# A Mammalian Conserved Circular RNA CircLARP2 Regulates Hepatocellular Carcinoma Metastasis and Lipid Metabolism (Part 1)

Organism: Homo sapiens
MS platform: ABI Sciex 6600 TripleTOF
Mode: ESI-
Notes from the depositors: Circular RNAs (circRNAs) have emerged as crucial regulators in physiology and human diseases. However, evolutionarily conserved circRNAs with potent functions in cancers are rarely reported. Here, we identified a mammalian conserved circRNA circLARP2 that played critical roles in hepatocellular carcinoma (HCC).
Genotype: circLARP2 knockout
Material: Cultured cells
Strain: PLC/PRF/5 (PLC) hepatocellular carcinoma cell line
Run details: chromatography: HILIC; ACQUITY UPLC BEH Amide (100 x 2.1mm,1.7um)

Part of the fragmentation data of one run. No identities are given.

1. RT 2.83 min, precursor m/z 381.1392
> 25 %: m/z 59.0109, 113.0711, 121.0499, 129.0340, 134.0490, 178.1224, 207.0474, 233.0771, 235.1367, 259.0846, 299.1718, 311.1572, 321.0877, 345.0455, 345.1343, 363.0465

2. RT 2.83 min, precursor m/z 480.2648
> 25 %: m/z 255.2292, 344.0909
5–25 %: m/z 78.9595, 128.0383, 134.0474, 134.0555, 224.0681, 253.2151, 283.2634, 284.2622, 284.2717, 344.0726, 344.1065, 345.0951, 345.1473, 381.2144, 402.2655

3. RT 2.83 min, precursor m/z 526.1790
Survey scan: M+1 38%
> 25 %: m/z 498.2870
5–25 %: m/z 134.0490, 255.2315, 259.0755, 390.1163, 391.1160, 391.1327, 499.3006, 526.1843
≤ 5 %: m/z 206.0155, 233.0814, 261.0787, 301.2096, 329.2362, 331.0975, 426.2840, 496.7262, 508.0072, 508.0832

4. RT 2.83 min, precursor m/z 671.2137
> 25 %: m/z 134.0490, 498.2870, 671.2086
5–25 %: m/z 391.1299, 401.0968, 499.3038, 536.1326, 536.1651, 536.1781

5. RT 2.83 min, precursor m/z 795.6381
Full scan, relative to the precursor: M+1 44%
> 25 %: m/z 92.9307, 673.5076, 795.6344
5–25 %: m/z 510.0012, 671.2013, 671.2341, 674.4816, 674.5291, 743.5750, 744.5178, 745.4958, 745.5188, 745.5649

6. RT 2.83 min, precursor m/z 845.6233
> 25 %: m/z 795.6225
5–25 %: m/z 92.9253, 673.5186, 745.4689, 745.5342, 796.4907, 796.6176, 845.6140

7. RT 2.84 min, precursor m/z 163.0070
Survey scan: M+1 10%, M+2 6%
> 25 %: m/z 60.9764, 76.9744, 118.0311, 118.9841, 127.8762, 163.0101
5–25 %: m/z 108.0495, 132.9936, 144.9996

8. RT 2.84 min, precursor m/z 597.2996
> 25 %: m/z 597.2943
5–25 %: m/z 152.9915, 271.0739, 283.2468, 352.0286, 437.2503, 437.2767
≤ 5 %: m/z 92.9239, 98.0240, 135.0481, 283.2799, 330.0807, 352.0523, 353.0470, 419.2518, 436.1257, 540.1713, 548.3895, 553.2075, 570.3522

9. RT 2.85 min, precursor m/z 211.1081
> 25 %: m/z 130.0896
5–25 %: m/z 92.9307, 94.9216, 96.9613

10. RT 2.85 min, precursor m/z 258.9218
> 25 %: m/z 59.0131, 74.0212, 111.0482, 125.9986, 181.1280, 214.9048, 240.9009

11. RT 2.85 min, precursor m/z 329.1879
> 25 %: m/z 43.0013, 61.9878, 74.0272, 92.9253, 147.0456, 154.9478, 189.0610, 257.9279, 310.9813
5–25 %: m/z 41.9937, 57.0320, 91.0574, 93.0147, 109.0391, 129.0372, 147.0576, 163.0030, 198.9418, 221.1540, 224.9397, 229.1211, 266.9486, 292.9727

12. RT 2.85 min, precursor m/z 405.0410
> 25 %: m/z 42.0009, 134.0441, 235.1389, 267.1667, 270.0615, 270.1031, 292.0859, 299.1597, 334.1137

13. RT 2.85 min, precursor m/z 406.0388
> 25 %: m/z 134.0506, 227.2045, 271.0924, 271.1063
5–25 %: m/z 147.0491, 157.0292, 258.9082, 271.0623, 352.0392, 369.9355

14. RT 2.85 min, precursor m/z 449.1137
> 25 %: m/z 134.0409, 135.0432, 253.2129, 294.9699, 295.0568, 295.9820, 315.0708, 361.0948, 406.1131, 431.0143

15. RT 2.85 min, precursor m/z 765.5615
> 25 %: m/z 713.5269, 713.5494, 713.5720, 715.5515
5–25 %: m/z 135.0448, 253.2196, 449.0404, 691.5389, 714.5557, 716.5591

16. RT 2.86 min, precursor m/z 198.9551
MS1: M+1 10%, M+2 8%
> 25 %: m/z 43.0003

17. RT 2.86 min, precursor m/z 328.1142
> 25 %: m/z 41.9991, 43.0022, 74.0224, 94.9285, 134.0441, 154.9478, 176.0655, 232.9270, 309.9785

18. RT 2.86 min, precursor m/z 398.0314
> 25 %: m/z 352.0392
5–25 %: m/z 79.9540, 98.0240, 134.0457, 263.0851, 297.2573, 341.2635, 353.0364
≤ 5 %: m/z 74.0260, 82.0253, 98.0602, 124.0317, 237.2206, 237.2292, 242.1106, 282.1978, 308.2295, 340.1949, 352.0787

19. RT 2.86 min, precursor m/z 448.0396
> 25 %: m/z 134.0441, 294.9627, 294.9820, 352.0392, 430.0259
5–25 %: m/z 98.0227, 198.9458, 295.9675, 297.9943, 312.9817, 360.1315, 388.0265

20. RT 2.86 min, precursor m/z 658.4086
> 25 %: m/z 480.3039, 658.4124
5–25 %: m/z 164.0703, 255.2247, 255.2382, 277.1620, 281.2473, 357.1299, 478.2859, 530.1660

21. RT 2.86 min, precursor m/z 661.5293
> 25 %: m/z 168.0411, 658.4160, 658.4304
5–25 %: m/z 168.0484, 369.0658, 617.3467, 658.4520, 658.4880, 659.4944, 659.5233

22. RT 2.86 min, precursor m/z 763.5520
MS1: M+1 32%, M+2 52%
> 25 %: m/z 661.5167, 689.5450, 713.5569, 713.5945
5–25 %: m/z 505.1956, 658.3979, 659.5052, 661.4734, 662.5037, 662.5399, 687.5319, 688.5086, 690.5416, 695.3428, 713.5045, 714.5370, 714.5632, 760.9947

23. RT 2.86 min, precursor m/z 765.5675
> 25 %: m/z 713.5607, 715.5627
5–25 %: m/z 689.5598, 689.5709, 714.5220, 714.5482, 716.5704, 716.5855, 763.5319
≤ 5 %: m/z 661.5167, 661.5746, 687.5172, 688.5307

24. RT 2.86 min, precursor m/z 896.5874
> 25 %: m/z 713.5494, 715.5590, 860.5856, 896.5815
5–25 %: m/z 689.5413, 691.5612, 713.5945, 716.5591, 765.5016, 860.6063, 860.6516

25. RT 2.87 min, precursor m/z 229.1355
> 25 %: m/z 57.9792, 74.0224, 74.0285, 91.0547, 109.0436, 142.0236

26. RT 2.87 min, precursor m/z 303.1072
> 25 %: m/z 42.9994, 134.0474, 135.0514, 266.9832
5–25 %: m/z 92.9280, 99.0143, 110.0259, 126.9247, 130.0816, 154.9444, 170.9388, 173.0377, 222.9674, 285.0376

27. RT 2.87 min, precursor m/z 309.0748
> 25 %: m/z 135.0563, 195.1509, 224.0745, 227.1347, 239.1398
5–25 %: m/z 41.9973, 74.0188, 96.9600, 134.0425, 197.0596

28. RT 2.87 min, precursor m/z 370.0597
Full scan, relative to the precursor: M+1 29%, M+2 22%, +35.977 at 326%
> 25 %: m/z 134.0458, 140.0562, 195.1391, 224.0745, 309.1628

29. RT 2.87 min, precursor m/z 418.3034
> 25 %: m/z 110.0775, 154.0571, 154.0693, 418.3088
5–25 %: m/z 168.0412, 331.0899, 356.3047, 374.3160, 375.3062, 401.0688

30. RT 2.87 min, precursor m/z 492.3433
> 25 %: m/z 134.0442, 198.9538, 224.0639, 267.2197, 267.2357, 338.9832, 418.3117, 456.0292
5–25 %: m/z 78.9583, 135.0433, 152.9951, 166.0291, 199.9460, 248.9781, 318.8785, 338.9625, 419.1168, 474.0211, 474.9271

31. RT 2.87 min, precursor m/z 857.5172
> 25 %: m/z 281.2498, 509.2782, 857.5137
≤ 5 %: m/z 78.9596, 94.9203, 94.9285, 96.9157, 152.9968, 227.0352, 241.0035, 282.2451, 303.2274, 417.2204, 498.3092, 510.2807, 697.4678, 799.4244

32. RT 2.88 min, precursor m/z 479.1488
> 25 %: m/z 344.0963
5–25 %: m/z 254.2246, 281.2475, 282.2522, 283.2682
≤ 5 %: m/z 107.0368, 111.0527, 134.0458, 142.0621, 157.0345, 186.0572, 195.0057, 204.0559, 214.0221, 227.0373, 230.0580, 251.2046, 253.2130, 255.2114, 293.1508, 343.0180, 343.0909, 345.0822

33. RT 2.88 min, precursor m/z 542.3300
> 25 %: m/z 134.0490, 135.0514, 271.0578, 272.0627, 327.2303, 406.1076, 407.1021, 407.1305, 490.3365, 492.3393
5–25 %: m/z 152.9986, 212.0573, 267.2335, 281.2475, 283.2351, 301.9759, 452.3100, 466.3127, 490.2867, 490.3085, 524.2363, 524.2652

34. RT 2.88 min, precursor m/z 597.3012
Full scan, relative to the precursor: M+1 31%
> 25 %: m/z 134.0425, 135.0465, 152.9986, 437.2652, 492.3268
5–25 %: m/z 238.9856, 271.0624, 407.1021, 419.2549, 462.1348, 490.3272, 490.7909, 542.1752, 561.3079

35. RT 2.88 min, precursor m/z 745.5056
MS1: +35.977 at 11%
> 25 %: m/z 687.5322, 715.5781, 715.6082
5–25 %: m/z 480.3072, 688.5200, 713.5122, 713.5497, 713.5873, 714.5410, 715.4728, 716.4918, 716.5181, 716.5519, 716.5707

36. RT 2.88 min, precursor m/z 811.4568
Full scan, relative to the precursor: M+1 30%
> 25 %: m/z 108.8998, 687.5322, 715.5818, 745.4962, 746.4748
5–25 %: m/z 92.9253, 685.5183, 687.4880, 687.5875, 688.5236, 713.5310, 713.5535, 715.5367, 721.3745, 737.5260, 745.5537, 746.4940, 761.4757

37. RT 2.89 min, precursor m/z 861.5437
> 25 %: m/z 861.5344
5–25 %: m/z 745.4769
≤ 5 %: m/z 92.9253, 108.8969, 281.2428, 417.2519, 471.4151, 474.7801, 687.5211, 688.5384, 713.5197, 715.5292, 733.3839, 737.4955, 745.4462, 761.4370, 811.5956, 858.9050

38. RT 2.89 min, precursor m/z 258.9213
> 25 %: m/z 74.0236, 240.9161, 258.9218
5–25 %: m/z 42.9994, 86.9901, 214.9089

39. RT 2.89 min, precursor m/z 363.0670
> 25 %: m/z 75.0085, 134.0506, 228.0610, 245.0382, 293.1435, 345.0403, 353.0522, 363.0653
5–25 %: m/z 42.9976, 74.0212, 74.0272, 79.9578, 111.0585, 143.0452, 157.0362, 191.1126, 198.0410, 199.0369, 204.9943, 281.0777, 281.0966, 281.1437, 293.1507, 317.0468, 353.0338

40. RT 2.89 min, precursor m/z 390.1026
> 25 %: m/z 75.0049, 113.0218, 122.9714, 158.0645, 183.0449, 203.0795, 230.0643, 261.0855, 272.0603, 272.0904, 302.0808, 330.0858, 344.0805

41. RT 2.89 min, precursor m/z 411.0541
> 25 %: m/z 99.0073, 116.9254, 117.9273, 118.9289, 134.0506, 172.9877, 207.0131, 225.0893, 233.0127, 235.1690, 241.0645, 243.0867, 251.0286, 262.9985, 275.0140, 285.1015, 291.0830, 390.0996, 393.0024

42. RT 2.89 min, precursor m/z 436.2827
> 25 %: m/z 78.9620, 140.0112, 196.0371, 239.2354
5–25 %: m/z 134.0425, 143.0486, 147.0422, 166.0308, 224.0681, 257.1139, 264.0226, 375.2162, 376.0441

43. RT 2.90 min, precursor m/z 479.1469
> 25 %: m/z 344.0857
5–25 %: m/z 134.0506, 196.0390, 282.2450, 283.2586, 345.0951, 436.2753, 479.1498
≤ 5 %: m/z 78.9558, 86.0178, 135.0497, 138.9757, 142.0638, 143.0687, 157.0186, 186.0571, 214.0282, 215.0428, 230.0600, 239.2419, 251.1934, 253.2196, 254.2156, 255.2180, 272.0673, 281.2473, 284.2693, 343.0933

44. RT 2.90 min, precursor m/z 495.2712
> 25 %: m/z 134.0474, 153.0020, 267.2333, 281.2544, 282.2403, 344.0935, 437.2767, 477.2693, 479.1375, 479.2820, 495.2741
5–25 %: m/z 111.0171, 134.0571, 194.9997, 254.2111, 283.2492, 344.1534, 436.2959, 461.0840, 479.2390, 479.3128

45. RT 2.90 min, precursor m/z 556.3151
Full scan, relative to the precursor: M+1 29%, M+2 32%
> 25 %: m/z 281.2497, 506.3142
5–25 %: m/z 152.9985, 224.0702, 267.2219, 507.3265
≤ 5 %: m/z 158.0433, 242.0713, 263.0008, 282.2497, 344.0961, 477.2447, 479.1467, 495.2491, 504.3054

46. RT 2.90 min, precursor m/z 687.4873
> 25 %: m/z 78.9583, 168.0448

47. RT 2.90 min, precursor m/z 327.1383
> 25 %: m/z 57.0383, 72.0077, 74.0296, 81.0433, 111.0585, 123.0540, 134.0522, 135.0579, 140.9722, 191.1106, 224.9481, 281.1366, 281.1649, 293.1555

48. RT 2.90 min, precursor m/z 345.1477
> 25 %: m/z 42.0028, 74.0284, 91.0560, 111.0556, 166.1231, 178.1205, 235.1432, 267.1736, 299.1573, 311.1622
5–25 %: m/z 41.9955, 42.9976, 74.0139, 110.0612, 125.0714, 134.0408, 134.0506, 135.0530, 136.1181, 137.0920, 150.1338, 158.0556, 160.1115, 176.1065, 191.1165, 195.1449, 198.1518, 229.1445

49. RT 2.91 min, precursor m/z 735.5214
> 25 %: m/z 687.5429
5–25 %: m/z 685.5217, 688.5528
≤ 5 %: m/z 686.5264

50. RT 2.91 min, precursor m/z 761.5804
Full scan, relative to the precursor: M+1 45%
> 25 %: m/z 687.5429
5–25 %: m/z 688.5307
≤ 5 %: m/z 685.5364, 737.5600

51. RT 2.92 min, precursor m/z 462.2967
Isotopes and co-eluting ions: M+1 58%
> 25 %: m/z 78.9583, 195.9762, 196.0332, 436.2843, 462.2979
5–25 %: m/z 87.9680, 140.0146, 142.9696, 152.9899, 193.9749, 196.0529, 197.9699, 239.2246, 248.9825, 265.2525, 375.2191, 391.0800, 401.2235, 436.2402
